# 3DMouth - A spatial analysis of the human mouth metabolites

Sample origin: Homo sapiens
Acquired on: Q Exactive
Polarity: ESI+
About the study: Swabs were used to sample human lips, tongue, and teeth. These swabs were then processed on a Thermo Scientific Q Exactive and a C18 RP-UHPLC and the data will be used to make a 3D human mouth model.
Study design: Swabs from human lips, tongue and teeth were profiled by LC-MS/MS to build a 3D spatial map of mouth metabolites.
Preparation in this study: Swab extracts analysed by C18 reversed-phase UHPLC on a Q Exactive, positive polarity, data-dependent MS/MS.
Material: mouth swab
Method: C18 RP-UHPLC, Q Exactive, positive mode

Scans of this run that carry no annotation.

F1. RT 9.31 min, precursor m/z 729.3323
(729.334, 999)
(103.076, 198)
(447.256, 179)
(147.101, 45)
(448.259, 42)
(89.060, 29)
(147.047, 21)
(133.086, 18)
(95.016, 17)
(104.079, 14)
(309.279, 12)
(91.058, 12)
(225.043, 10)
(87.045, 9)

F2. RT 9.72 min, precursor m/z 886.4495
(103.076, 999)
(147.101, 247)
(239.095, 151)
(147.047, 100)
(299.061, 95)
(89.060, 67)
(167.055, 66)
(91.058, 50)
(104.079, 46)
(191.073, 46)

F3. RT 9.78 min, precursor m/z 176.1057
(135.079, 999)
(176.106, 570)
(134.071, 555)
(82.053, 298)
(95.061, 229)
(94.053, 162)
(136.086, 139)
(93.045, 89)
(161.082, 83)
(108.068, 83)
(120.056, 66)
(122.071, 62)
(153.089, 61)
(136.074, 61)

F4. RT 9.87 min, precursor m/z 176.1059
(135.079, 999)
(176.106, 615)
(134.071, 509)
(82.053, 278)
(95.061, 203)
(94.053, 143)
(136.086, 140)
(93.045, 87)
(108.069, 82)
(161.082, 78)
(153.089, 72)
(136.074, 64)
(120.056, 60)
(122.071, 60)

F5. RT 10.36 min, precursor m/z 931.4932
(103.076, 999)
(147.101, 183)
(89.060, 108)
(104.079, 59)
(133.086, 53)
(147.047, 50)
(91.058, 49)
(95.016, 44)
(225.046, 42)

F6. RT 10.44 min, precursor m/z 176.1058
(135.079, 999)
(176.106, 565)
(134.071, 560)
(82.053, 276)
(95.061, 210)
(94.053, 155)
(136.086, 135)
(93.045, 94)
(108.069, 78)
(161.082, 78)
(153.090, 72)
(136.074, 67)
(120.056, 61)
(122.071, 55)

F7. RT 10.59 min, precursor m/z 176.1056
(135.079, 999)
(176.106, 652)
(134.071, 495)
(82.053, 304)
(95.061, 217)
(136.086, 131)
(94.053, 130)
(108.068, 84)
(153.089, 82)
(93.045, 80)
(161.082, 79)
(136.074, 73)
(122.071, 59)
(137.082, 55)

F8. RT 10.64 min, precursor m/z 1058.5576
(103.076, 999)
(147.101, 189)
(89.060, 96)
(225.046, 52)
(91.059, 51)
(104.079, 51)
(95.017, 48)
(133.087, 43)
(147.047, 42)
(299.066, 42)

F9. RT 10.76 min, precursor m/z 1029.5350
(103.076, 999)
(147.102, 191)
(89.060, 104)
(104.080, 54)
(95.017, 53)
(147.049, 52)

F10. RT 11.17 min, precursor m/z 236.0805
(213.922, 999)
(236.080, 416)
(155.070, 363)
(201.923, 289)
(203.938, 249)
(231.933, 197)
(163.028, 189)
(183.913, 185)
(169.933, 121)
(214.089, 117)
(219.933, 116)
(214.923, 80)
(173.083, 77)
(193.100, 71)

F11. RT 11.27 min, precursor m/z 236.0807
(213.922, 999)
(201.923, 300)
(203.938, 239)
(236.080, 229)
(183.912, 191)
(155.070, 180)
(231.937, 146)
(219.933, 144)
(169.933, 113)
(214.086, 83)
(173.081, 78)
(214.923, 71)
(163.028, 67)
(185.930, 58)

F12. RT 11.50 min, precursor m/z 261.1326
(155.070, 999)
(237.908, 432)
(261.132, 395)
(173.081, 236)
(149.025, 172)
(156.076, 134)
(111.046, 131)
(224.902, 129)
(84.961, 126)
(255.923, 123)
(256.890, 59)
(129.056, 53)
(127.076, 51)
(256.855, 51)

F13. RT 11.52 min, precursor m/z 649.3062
(155.070, 999)
(217.110, 323)
(173.083, 284)
(111.045, 78)
(129.056, 63)
(83.050, 62)
(615.170, 57)
(605.277, 55)
(84.952, 55)
(279.345, 52)
(156.074, 51)
(263.175, 51)
(396.112, 49)
(251.870, 48)

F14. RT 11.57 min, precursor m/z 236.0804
(213.922, 999)
(201.923, 261)
(203.938, 246)
(183.912, 188)
(236.080, 180)
(231.933, 166)
(219.933, 145)
(155.070, 138)
(169.933, 127)
(214.926, 81)
(163.028, 52)
(173.083, 51)
(214.089, 49)
(185.928, 48)

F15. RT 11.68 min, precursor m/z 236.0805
(213.922, 999)
(201.923, 298)
(203.938, 235)
(183.912, 194)
(231.933, 188)
(236.080, 170)
(155.070, 140)
(219.933, 126)
(169.933, 122)
(214.923, 75)
(163.030, 57)
(193.097, 49)
(185.931, 44)
(173.083, 42)

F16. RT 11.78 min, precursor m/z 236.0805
(213.923, 999)
(201.922, 263)
(203.938, 219)
(183.912, 212)
(236.080, 209)
(231.933, 196)
(155.072, 162)
(219.933, 125)
(169.933, 122)
(163.028, 78)
(214.926, 76)
(214.089, 54)
(173.081, 53)
(185.930, 46)

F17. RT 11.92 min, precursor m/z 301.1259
(301.125, 999)
(251.889, 261)
(224.901, 102)
(254.891, 71)
(155.071, 62)
(256.890, 59)
(274.905, 58)
(254.852, 56)
(267.901, 54)
(226.897, 52)
(206.892, 44)
(102.130, 44)

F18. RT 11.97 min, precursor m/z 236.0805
(213.922, 999)
(201.923, 318)
(203.938, 258)
(236.080, 232)
(183.912, 203)
(231.933, 181)
(155.070, 158)
(219.933, 145)
(169.933, 110)
(214.926, 80)
(163.028, 68)
(173.081, 57)
(185.930, 50)
(214.089, 46)
